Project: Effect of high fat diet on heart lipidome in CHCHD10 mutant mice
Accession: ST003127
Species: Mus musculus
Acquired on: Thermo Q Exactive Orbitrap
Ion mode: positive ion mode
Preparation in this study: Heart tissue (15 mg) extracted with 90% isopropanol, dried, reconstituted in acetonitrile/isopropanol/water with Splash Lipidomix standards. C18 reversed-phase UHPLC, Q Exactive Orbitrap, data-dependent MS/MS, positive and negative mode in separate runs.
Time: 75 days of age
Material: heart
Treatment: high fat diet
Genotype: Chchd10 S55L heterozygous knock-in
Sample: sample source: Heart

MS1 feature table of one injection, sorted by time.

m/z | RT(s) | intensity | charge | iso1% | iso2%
840.573 | 1139 | 1.4e6 | - | - | -
858.596 | 1141 | 4.1e6 | 1 | 63 | -
777.642 | 1141 | 3.1e6 | 1 | 49 | -
749.532 | 1141 | 6.6e5 | - | - | -
850.571 | 1142 | 1.7e6 | - | - | -
792.585 | 1142 | 1.3e6 | - | - | -
832.582 | 1142 | 1.2e6 | - | - | -
758.568 | 1145 | 5.7e6 | 1 | 43 | -
700.525 | 1145 | 1.1e6 | - | - | -
884.598 | 1146 | 1.7e6 | - | - | -
785.653 | 1146 | 1.4e6 | - | - | -
817.632 | 1146 | 1.1e6 | - | - | -
669.334 | 1146 | 9.0e5 | - | - | -
797.654 | 1147 | 4.5e6 | 1 | 70 | -
782.511 | 1147 | 3.0e6 | 1 | 46 | -
764.618 | 1147 | 2.0e6 | - | - | -
760.547 | 1147 | 4.9e5 | - | - | -
845.674 | 1148 | 6.1e6 | 1 | 52 | 15
790.566 | 1148 | 1.2e6 | - | - | -
728.556 | 1148 | 9.1e5 | - | - | -
831.654 | 1149 | 2.4e6 | 1 | 47 | -
560.501 | 1149 | 1.1e6 | - | - | -
611.540 | 1150 | 1.1e6 | - | - | -
767.575 | 1150 | 8.1e5 | - | - | -
547.472 | 1152 | 1.7e6 | - | - | -
502.498 | 1152 | 9.3e5 | - | - | -
582.509 | 1153 | 6.4e6 | 1 | 42 | -
635.539 | 1153 | 5.8e6 | 1 | 40 | -
1004.795 | 1153 | 5.5e6 | 1 | 52 | 23
755.565 | 1153 | 4.4e6 | - | - | -
877.676 | 1153 | 2.0e6 | 1 | 83 | -
526.292 | 1153 | 1.7e6 | - | - | -
392.292 | 1153 | 1.4e6 | - | - | -
641.513 | 1153 | 1.0e6 | - | - | -
285.242 | 1153 | 3.9e5 | - | - | -
774.544 | 1154 | 2.4e6 | 1 | 58 | -
714.544 | 1154 | 1.9e6 | - | - | -
385.273 | 1154 | 1.9e6 | - | - | -
715.547 | 1154 | 1.5e6 | - | - | -
749.531 | 1154 | 7.1e5 | - | - | -
